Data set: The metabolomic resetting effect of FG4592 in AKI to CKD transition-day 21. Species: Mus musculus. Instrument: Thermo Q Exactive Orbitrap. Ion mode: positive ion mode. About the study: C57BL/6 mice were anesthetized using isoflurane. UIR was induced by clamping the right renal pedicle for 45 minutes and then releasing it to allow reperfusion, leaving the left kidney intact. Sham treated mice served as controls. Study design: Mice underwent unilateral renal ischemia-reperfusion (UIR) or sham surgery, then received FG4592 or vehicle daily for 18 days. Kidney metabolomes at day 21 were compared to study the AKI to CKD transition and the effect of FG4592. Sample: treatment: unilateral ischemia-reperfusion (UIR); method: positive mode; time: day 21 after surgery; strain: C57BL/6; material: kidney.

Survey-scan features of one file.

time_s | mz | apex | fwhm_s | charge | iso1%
69 | 123.1 | 1.1e6 | 11 | - | -
69 | 308.2 | 6.4e5 | 12 | - | -
69 | 99.0 | 4.6e5 | 8 | - | -
69 | 93.1 | 3.8e5 | 48 | - | -
69 | 161.1 | 3.5e5 | 11 | - | -
71 | 83.0 | 4.0e6 | 7 | - | -
71 | 101.0 | 3.6e6 | 6 | - | -
71 | 209.1 | 1.7e6 | 9 | - | -
71 | 84.0 | 9.3e5 | 6 | - | -
71 | 304.1 | 8.1e5 | 7 | - | -
71 | 273.0 | 6.5e5 | 8 | - | -
71 | 111.6 | 6.3e5 | 5 | - | -
71 | 168.0 | 5.9e5 | 6 | - | -
71 | 136.0 | 5.5e5 | 11 | - | -
71 | 92.0 | 3.8e5 | 5 | - | -
71 | 328.0 | 3.6e5 | 5 | - | -
71 | 211.1 | 3.4e5 | 6 | - | -
71 | 388.2 | 3.0e5 | 5 | - | -
71 | 85.1 | 2.9e5 | 9 | - | -
71 | 257.0 | 2.9e5 | 4 | - | -
71 | 254.1 | 2.9e5 | 8 | - | -
71 | 97.0 | 2.6e5 | 40 | - | -
72 | 147.0 | 4.1e6 | 5 | - | -
72 | 87.0 | 4.0e6 | 5 | 1 | 10
72 | 267.0 | 3.8e6 | 5 | 1 | 11
72 | 156.0 | 3.8e6 | 7 | 1 | 10
72 | 164.1 | 3.7e6 | 7 | 1 | 8
72 | 94.5 | 3.6e6 | 4 | - | -
72 | 220.0 | 3.5e6 | 5 | 1 | 12
72 | 111.0 | 3.5e6 | 5 | - | -
72 | 221.0 | 3.1e6 | 5 | 1 | 18
72 | 145.1 | 3.0e6 | 8 | - | -
72 | 258.0 | 2.9e6 | 5 | 1 | 14
72 | 91.5 | 2.8e6 | 5 | 1 | 13
72 | 174.0 | 2.7e6 | 7 | - | -
72 | 191.1 | 2.5e6 | 4 | 1 | 11
72 | 201.0 | 2.3e6 | 5 | 1 | 21
72 | 133.0 | 2.3e6 | 5 | - | -
72 | 240.0 | 2.1e6 | 9 | - | -
72 | 170.0 | 2.1e6 | 5 | - | -
72 | 209.1 | 2.0e6 | 8 | - | -
72 | 186.1 | 2.0e6 | 7 | 1 | 14
72 | 142.1 | 1.9e6 | 5 | - | -
72 | 217.0 | 1.8e6 | 5 | - | -
72 | 81.5 | 1.8e6 | 5 | - | -
72 | 98.0 | 1.7e6 | 7 | - | -
72 | 106.0 | 1.7e6 | 7 | - | -
72 | 103.0 | 1.6e6 | 7 | - | -
72 | 119.0 | 1.4e6 | 7 | - | -
72 | 111.0 | 1.3e6 | 7 | - | -
72 | 121.0 | 1.3e6 | 7 | - | -
72 | 347.1 | 1.3e6 | 5 | 1 | 22
72 | 235.2 | 1.3e6 | 7 | 1 | 22
72 | 103.0 | 1.3e6 | 5 | - | -
72 | 85.0 | 1.2e6 | 7 | - | -
72 | 162.0 | 1.2e6 | 5 | - | -
72 | 287.0 | 1.2e6 | 5 | - | -
72 | 83.0 | 1.1e6 | 7 | - | -
72 | 150.0 | 1.1e6 | 7 | 1 | 18
72 | 103.1 | 1.1e6 | 5 | - | -
72 | 191.0 | 1.1e6 | 7 | - | -
72 | 281.0 | 9.2e5 | 5 | - | -
72 | 197.0 | 8.5e5 | 8 | - | -
72 | 281.9 | 8.5e5 | 5 | - | -
72 | 170.0 | 8.1e5 | 7 | - | -
72 | 192.1 | 7.9e5 | 7 | - | -
72 | 116.0 | 7.8e5 | 5 | - | -
72 | 147.0 | 7.8e5 | 7 | - | -
72 | 88.0 | 7.7e5 | 7 | - | -
72 | 424.0 | 7.7e5 | 4 | - | -
72 | 142.0 | 7.2e5 | 5 | - | -
72 | 114.6 | 7.1e5 | 5 | - | -
72 | 305.0 | 6.8e5 | 4 | - | -
72 | 310.0 | 6.4e5 | 5 | - | -
72 | 96.5 | 6.4e5 | 5 | - | -
72 | 221.1 | 6.3e5 | 5 | - | -
72 | 214.0 | 5.7e5 | 4 | - | -
72 | 176.0 | 5.6e5 | 5 | - | -
72 | 161.0 | 5.5e5 | 5 | - | -
72 | 231.0 | 5.2e5 | 9 | - | -
72 | 273.9 | 5.0e5 | 5 | - | -
72 | 289.0 | 4.9e5 | 4 | - | -
72 | 168.0 | 4.8e5 | 5 | - | -
72 | 102.5 | 4.7e5 | 5 | - | -
72 | 88.0 | 4.6e5 | 18 | - | -
72 | 92.5 | 4.4e5 | 5 | - | -
72 | 255.0 | 4.3e5 | 4 | - | -
72 | 248.0 | 4.1e5 | 8 | - | -
72 | 122.5 | 3.4e5 | 5 | - | -
72 | 108.5 | 3.0e5 | 8 | - | -
72 | 122.0 | 3.0e5 | 5 | - | -
72 | 115.0 | 2.9e5 | 7 | - | -
72 | 195.0 | 2.9e5 | 11 | - | -
72 | 135.0 | 2.9e5 | 8 | - | -
74 | 83.0 | 3.8e6 | 5 | - | -
74 | 124.0 | 3.8e6 | 5 | 1 | 8
74 | 101.0 | 3.5e6 | 5 | - | -
74 | 113.0 | 1.7e6 | 8 | - | -
74 | 127.1 | 1.2e6 | 8 | - | -
74 | 103.1 | 1.1e6 | 7 | - | -
74 | 168.0 | 9.5e5 | 7 | - | -
74 | 138.1 | 7.4e5 | 9 | - | -
74 | 255.9 | 7.1e5 | 9 | - | -
74 | 265.2 | 6.1e5 | 5 | - | -
74 | 139.0 | 5.8e5 | 11 | - | -
74 | 126.6 | 5.5e5 | 5 | - | -
74 | 172.0 | 5.2e5 | 9 | - | -
74 | 149.6 | 4.9e5 | 7 | - | -
74 | 233.0 | 2.2e5 | 8 | - | -
75 | 116.1 | 3.5e6 | 8 | - | -
75 | 101.1 | 1.9e6 | 12 | - | -
75 | 111.0 | 1.6e6 | 5 | - | -
75 | 84.0 | 1.0e6 | 6 | - | -
75 | 115.0 | 9.0e5 | 12 | - | -
75 | 298.2 | 8.9e5 | 9 | - | -
75 | 175.1 | 6.4e5 | 11 | - | -
75 | 234.1 | 2.5e5 | 8 | - | -
76 | 84.1 | 4.0e6 | 5 | 1 | 5
76 | 115.1 | 3.5e6 | 5 | - | -
76 | 145.0 | 3.2e6 | 7 | - | -
76 | 156.1 | 2.7e6 | 6 | - | -
76 | 205.1 | 2.2e6 | 7 | - | -
76 | 215.1 | 2.1e6 | 8 | - | -
76 | 161.1 | 2.1e6 | 5 | - | -
76 | 215.1 | 1.7e6 | 8 | - | -
76 | 144.1 | 1.7e6 | 8 | - | -
76 | 104.1 | 1.5e6 | 11 | - | -
76 | 120.1 | 1.3e6 | 4 | - | -
76 | 137.6 | 1.0e6 | 6 | - | -
76 | 104.1 | 9.0e5 | 5 | - | -
76 | 156.1 | 7.3e5 | 5 | - | -
76 | 286.0 | 6.7e5 | 8 | - | -
76 | 83.1 | 5.1e5 | 8 | - | -
76 | 202.1 | 4.8e5 | 5 | - | -
76 | 201.1 | 4.7e5 | 5 | - | -
76 | 158.1 | 4.7e5 | 7 | - | -
76 | 88.1 | 4.6e5 | 33 | - | -
76 | 204.1 | 4.4e5 | 8 | - | -
76 | 429.2 | 4.3e5 | 5 | - | -
76 | 320.1 | 3.7e5 | 12 | - | -
76 | 87.0 | 3.6e5 | 12 | - | -
76 | 111.1 | 2.9e5 | 8 | - | -
76 | 154.1 | 2.3e5 | 5 | - | -
77 | 129.1 | 3.5e6 | 5 | 1 | 18
77 | 163.1 | 3.1e6 | 5 | - | -
77 | 155.1 | 2.9e6 | 4 | - | -
77 | 325.1 | 2.6e6 | 7 | - | -
77 | 331.2 | 2.2e6 | 6 | - | -
77 | 177.1 | 2.0e6 | 7 | - | -
77 | 185.1 | 1.9e6 | 5 | - | -
77 | 113.0 | 1.5e6 | 8 | - | -
77 | 168.1 | 9.3e5 | 8 | - | -
77 | 163.1 | 6.0e5 | 5 | - | -
77 | 193.1 | 2.9e5 | 9 | - | -
79 | 122.1 | 3.8e6 | 8 | - | -
79 | 223.0 | 3.4e6 | 8 | - | -
79 | 189.2 | 3.3e6 | 4 | - | -
79 | 178.1 | 3.3e6 | 7 | - | -
79 | 359.0 | 2.4e6 | 4 | - | -
79 | 177.1 | 2.2e6 | 4 | - | -
79 | 327.1 | 2.2e6 | 4 | - | -
79 | 193.0 | 2.1e6 | 7 | - | -
79 | 275.1 | 1.9e6 | 6 | - | -
79 | 185.1 | 1.4e6 | 6 | - | -
79 | 291.0 | 9.2e5 | 4 | - | -
79 | 115.1 | 8.3e5 | 6 | - | -
79 | 156.0 | 7.6e5 | 8 | - | -
79 | 374.9 | 7.4e5 | 4 | - | -
79 | 205.1 | 6.6e5 | 9 | - | -
79 | 249.1 | 4.7e5 | 6 | - | -
80 | 107.0 | 4.1e6 | 7 | - | -
80 | 410.9 | 4.0e6 | 6 | - | -
80 | 174.9 | 4.0e6 | 6 | - | -
80 | 378.9 | 3.2e6 | 6 | - | -
80 | 318.1 | 2.8e6 | 6 | - | -
80 | 200.0 | 2.4e6 | 7 | - | -
80 | 159.0 | 2.4e6 | 6 | - | -
80 | 446.9 | 2.1e6 | 7 | - | -
80 | 546.8 | 1.9e6 | 6 | - | -
80 | 239.2 | 1.4e6 | 9 | - | -
80 | 185.1 | 1.1e6 | 6 | - | -
80 | 362.9 | 6.9e5 | 4 | - | -
80 | 138.0 | 5.8e5 | 9 | - | -
80 | 294.9 | 4.7e5 | 6 | - | -
82 | 260.9 | 3.7e6 | 4 | - | -
82 | 178.1 | 3.5e6 | 6 | - | -
82 | 562.8 | 2.6e6 | 4 | - | -
82 | 159.0 | 2.6e6 | 6 | - | -
82 | 358.8 | 2.2e6 | 4 | - | -
82 | 194.0 | 1.9e6 | 6 | - | -
82 | 530.9 | 1.8e6 | 6 | - | -
82 | 244.9 | 1.8e6 | 6 | - | -
82 | 442.9 | 1.4e6 | 6 | - | -
82 | 344.9 | 1.3e6 | 4 | - | -
82 | 192.9 | 1.3e6 | 4 | - | -
82 | 412.8 | 1.3e6 | 4 | - | -
82 | 368.0 | 1.0e6 | 7 | - | -
82 | 218.0 | 9.5e5 | 4 | - | -
82 | 396.9 | 9.2e5 | 4 | - | -
82 | 352.0 | 9.1e5 | 6 | - | -
82 | 328.9 | 8.3e5 | 4 | - | -
82 | 84.9 | 8.1e5 | 4 | - | -
82 | 347.1 | 6.2e5 | 7 | - | -
82 | 594.8 | 5.8e5 | 4 | - | -
82 | 360.8 | 5.4e5 | 4 | - | -
82 | 300.0 | 5.1e5 | 6 | - | -
82 | 503.9 | 4.8e5 | 4 | - | -
82 | 306.1 | 4.5e5 | 11 | - | -
82 | 436.0 | 4.5e5 | 6 | - | -
82 | 444.8 | 4.5e5 | 4 | - | -
82 | 429.2 | 3.8e5 | 8 | - | -
83 | 246.1 | 4.3e6 | 4 | 1 | 10
83 | 170.1 | 3.1e6 | 6 | - | -
83 | 152.0 | 2.5e6 | 15 | - | -
83 | 264.1 | 1.7e6 | 5 | - | -
83 | 120.0 | 1.2e6 | 8 | - | -
83 | 202.0 | 1.2e6 | 4 | 1 | 18
83 | 212.1 | 9.6e5 | 4 | - | -
83 | 281.0 | 5.9e5 | 4 | - | -
83 | 212.1 | 5.3e5 | 4 | - | -
84 | 323.1 | 4.4e6 | 6 | 1 | 17
84 | 243.1 | 3.6e6 | 7 | - | -
84 | 206.1 | 3.5e6 | 6 | - | -
84 | 180.0 | 3.4e6 | 7 | - | -
84 | 301.1 | 3.0e6 | 4 | - | -
84 | 188.1 | 2.2e6 | 5 | - | -
84 | 223.1 | 2.1e6 | 9 | - | -
84 | 219.1 | 1.9e6 | 4 | - | -
84 | 241.0 | 1.6e6 | 7 | - | -
84 | 166.0 | 1.4e6 | 5 | - | -
84 | 87.0 | 1.3e6 | 6 | - | -
84 | 384.0 | 1.1e6 | 7 | - | -
84 | 205.1 | 1.0e6 | 4 | - | -
84 | 274.1 | 9.8e5 | 6 | - | -
84 | 281.1 | 9.2e5 | 8 | - | -
84 | 217.9 | 7.9e5 | 6 | - | -
84 | 293.2 | 3.9e5 | 6 | - | -
85 | 304.1 | 4.1e6 | 5 | - | -
85 | 332.1 | 3.9e6 | 5 | - | -
85 | 267.0 | 3.2e6 | 3 | - | -
85 | 176.1 | 2.8e6 | 5 | - | -
85 | 221.1 | 2.6e6 | 5 | 1 | 26
85 | 325.1 | 2.4e6 | 4 | - | -
85 | 389.1 | 1.9e6 | 5 | - | -
85 | 392.1 | 1.4e6 | 3 | - | -
85 | 146.1 | 1.1e6 | 6 | - | -
85 | 287.2 | 9.7e5 | 5 | - | -
85 | 178.1 | 8.5e5 | 3 | - | -
85 | 633.0 | 8.2e5 | 6 | - | -
85 | 114.1 | 5.8e5 | 7 | - | -
85 | 86.1 | 5.1e5 | 6 | - | -
85 | 779.3 | 4.1e5 | 6 | - | -
86 | 202.1 | 4.1e6 | 4 | 1 | 5
86 | 263.2 | 4.1e6 | 4 | - | -
86 | 135.0 | 3.4e6 | 3 | - | -
86 | 164.0 | 2.7e6 | 6 | - | -
86 | 376.0 | 2.6e6 | 6 | - | -
86 | 101.1 | 1.7e6 | 6 | - | -
86 | 174.1 | 1.4e6 | 6 | - | -
86 | 481.0 | 1.2e6 | 9 | - | -
86 | 539.0 | 1.1e6 | 6 | - | -
86 | 123.1 | 1.0e6 | 6 | - | -
86 | 759.1 | 9.7e5 | 5 | - | -
86 | 125.0 | 9.5e5 | 7 | - | -
86 | 485.1 | 9.1e5 | 3 | - | -
86 | 523.0 | 8.9e5 | 6 | - | -
86 | 613.1 | 7.2e5 | 3 | - | -
86 | 92.6 | 6.4e5 | 8 | - | -
86 | 98.0 | 2.5e5 | 6 | - | -
88 | 160.1 | 3.2e6 | 4 | - | -
88 | 175.1 | 3.1e6 | 8 | - | -
88 | 245.1 | 2.9e6 | 6 | - | -
88 | 282.1 | 2.8e6 | 6 | - | -
88 | 277.1 | 2.7e6 | 6 | - | -
88 | 145.1 | 2.1e6 | 4 | - | -
88 | 234.1 | 2.0e6 | 6 | - | -
88 | 171.1 | 9.6e5 | 8 | - | -
88 | 151.1 | 7.4e5 | 20 | - | -
88 | 142.0 | 4.6e5 | 27 | - | -
89 | 86.1 | 4.1e6 | 6 | - | -
89 | 276.1 | 3.9e6 | 7 | 1 | 16
89 | 434.1 | 2.2e6 | 5 | - | -
89 | 144.1 | 1.8e6 | 5 | - | -
89 | 208.1 | 1.6e6 | 5 | - | -
89 | 172.1 | 1.5e6 | 7 | - | -
89 | 377.1 | 1.4e6 | 6 | - | -
89 | 119.1 | 1.3e6 | 5 | - | -
89 | 351.2 | 1.2e6 | 6 | - | -
89 | 124.0 | 9.8e5 | 11 | - | -
89 | 171.1 | 9.4e5 | 8 | - | -
89 | 172.1 | 8.8e5 | 9 | - | -
89 | 109.0 | 7.4e5 | 5 | - | -
89 | 180.1 | 5.0e5 | 12 | - | -
89 | 192.1 | 4.6e5 | 3 | - | -
89 | 223.1 | 3.3e5 | 9 | - | -
90 | 326.0 | 3.2e6 | 5 | - | -
90 | 137.1 | 3.2e6 | 6 | 1 | 19
90 | 152.1 | 2.7e6 | 6 | - | -
90 | 391.1 | 2.2e6 | 3 | - | -
90 | 310.1 | 2.1e6 | 3 | - | -
90 | 190.1 | 1.9e6 | 5 | - | -
90 | 191.1 | 1.6e6 | 5 | - | -
90 | 575.1 | 1.3e6 | 5 | - | -
90 | 273.1 | 1.2e6 | 3 | - | -
90 | 291.1 | 1.1e6 | 7 | - | -
90 | 235.1 | 1.1e6 | 11 | - | -
90 | 136.1 | 6.5e5 | 5 | - | -
90 | 83.1 | 5.6e5 | 12 | - | -
91 | 146.1 | 3.9e6 | 5 | - | -
91 | 236.2 | 3.6e6 | 8 | - | -
91 | 261.0 | 3.4e6 | 5 | - | -
91 | 166.1 | 3.3e6 | 5 | - | -
91 | 128.1 | 3.1e6 | 11 | - | -
91 | 405.1 | 3.0e6 | 5 | - | -
91 | 203.1 | 2.2e6 | 5 | - | -
91 | 172.1 | 2.0e6 | 6 | - | -
91 | 117.0 | 1.8e6 | 6 | - | -
91 | 170.0 | 1.7e6 | 5 | - | -
91 | 148.1 | 1.5e6 | 5 | - | -
91 | 261.2 | 1.5e6 | 7 | - | -
91 | 286.1 | 1.4e6 | 5 | - | -
91 | 163.1 | 1.2e6 | 5 | - | -
91 | 221.2 | 1.1e6 | 10 | - | -
91 | 103.0 | 9.1e5 | 7 | - | -
91 | 109.0 | 8.7e5 | 5 | - | -
91 | 198.1 | 8.5e5 | 11 | - | -
91 | 136.1 | 8.3e5 | 13 | - | -
91 | 340.0 | 7.6e5 | 5 | - | -
91 | 144.1 | 7.5e5 | 4 | - | -
91 | 140.1 | 6.6e5 | 4 | - | -
91 | 169.1 | 5.4e5 | 6 | - | -
91 | 166.1 | 5.0e5 | 12 | - | -
91 | 93.1 | 4.9e5 | 13 | - | -
91 | 97.0 | 4.5e5 | 9 | - | -
91 | 137.1 | 4.3e5 | 6 | - | -
91 | 181.1 | 4.0e5 | 9 | - | -
91 | 112.0 | 3.7e5 | 23 | - | -
91 | 275.1 | 2.6e5 | 6 | - | -
92 | 255.1 | 3.7e6 | 8 | - | -
92 | 342.1 | 3.5e6 | 5 | - | -
92 | 148.1 | 2.7e6 | 5 | - | -
92 | 326.1 | 1.5e6 | 6 | - | -
92 | 298.1 | 1.1e6 | 5 | - | -
92 | 248.1 | 7.5e5 | 6 | - | -
92 | 223.1 | 7.2e5 | 8 | - | -
92 | 482.2 | 4.6e5 | 7 | - | -
92 | 110.1 | 4.5e5 | 9 | - | -
92 | 182.1 | 4.1e5 | 11 | - | -
92 | 170.1 | 3.0e5 | 10 | - | -
94 | 127.0 | 4.3e6 | 16 | 1 | 14
94 | 266.1 | 3.7e6 | 5 | 1 | 18
94 | 137.0 | 2.8e6 | 12 | - | -
94 | 143.0 | 1.8e6 | 15 | - | -
94 | 186.1 | 1.6e6 | 6 | - | -
94 | 332.1 | 1.5e6 | 8 | 1 | 12
94 | 138.1 | 1.4e6 | 5 | - | -
94 | 222.1 | 1.3e6 | 8 | - | -
94 | 219.2 | 1.0e6 | 5 | - | -
94 | 247.1 | 8.5e5 | 6 | - | -
94 | 562.2 | 8.1e5 | 5 | - | -
94 | 155.0 | 7.6e5 | 8 | - | -
94 | 191.1 | 7.2e5 | 10 | - | -
94 | 111.1 | 6.1e5 | 19 | - | -
94 | 308.1 | 5.6e5 | 6 | - | -
94 | 187.1 | 5.4e5 | 15 | - | -
94 | 199.2 | 5.4e5 | 15 | - | -
94 | 391.3 | 5.2e5 | 8 | - | -
94 | 193.0 | 5.0e5 | 20 | - | -
94 | 142.1 | 4.9e5 | 12 | - | -
94 | 139.0 | 3.1e5 | 10 | - | -
95 | 146.1 | 4.0e6 | 11 | - | -
95 | 371.1 | 3.8e6 | 8 | 1 | 13
95 | 327.1 | 1.8e6 | 5 | - | -
95 | 191.1 | 1.8e6 | 4 | - | -
95 | 129.1 | 1.5e6 | 6 | - | -
95 | 171.1 | 1.4e6 | 12 | - | -
95 | 348.1 | 1.4e6 | 5 | - | -
95 | 127.1 | 1.3e6 | 18 | - | -
95 | 248.1 | 9.3e5 | 12 | - | -
95 | 154.1 | 8.6e5 | 8 | - | -
95 | 319.1 | 7.3e5 | 5 | - | -
95 | 154.0 | 5.6e5 | 10 | - | -
95 | 154.0 | 5.4e5 | 9 | - | -
95 | 158.1 | 5.2e5 | 7 | - | -
95 | 167.0 | 4.6e5 | 31 | - | -
95 | 362.0 | 3.1e5 | 7 | - | -
95 | 331.3 | 2.9e5 | 14 | - | -
95 | 181.1 | 2.6e5 | 15 | - | -
95 | 87.1 | 2.2e5 | 10 | - | -
96 | 159.1 | 4.2e6 | 5 | - | -
96 | 114.1 | 3.9e6 | 8 | - | -
96 | 262.1 | 2.3e6 | 5 | - | -
96 | 203.1 | 2.3e6 | 7 | - | -
96 | 274.1 | 1.6e6 | 8 | - | -
96 | 233.2 | 1.6e6 | 8 | - | -
96 | 175.1 | 1.1e6 | 5 | - | -
96 | 235.2 | 1.0e6 | 7 | - | -
96 | 113.0 | 9.8e5 | 7 | - | -
96 | 157.1 | 8.7e5 | 5 | - | -
96 | 306.1 | 7.2e5 | 5 | - | -
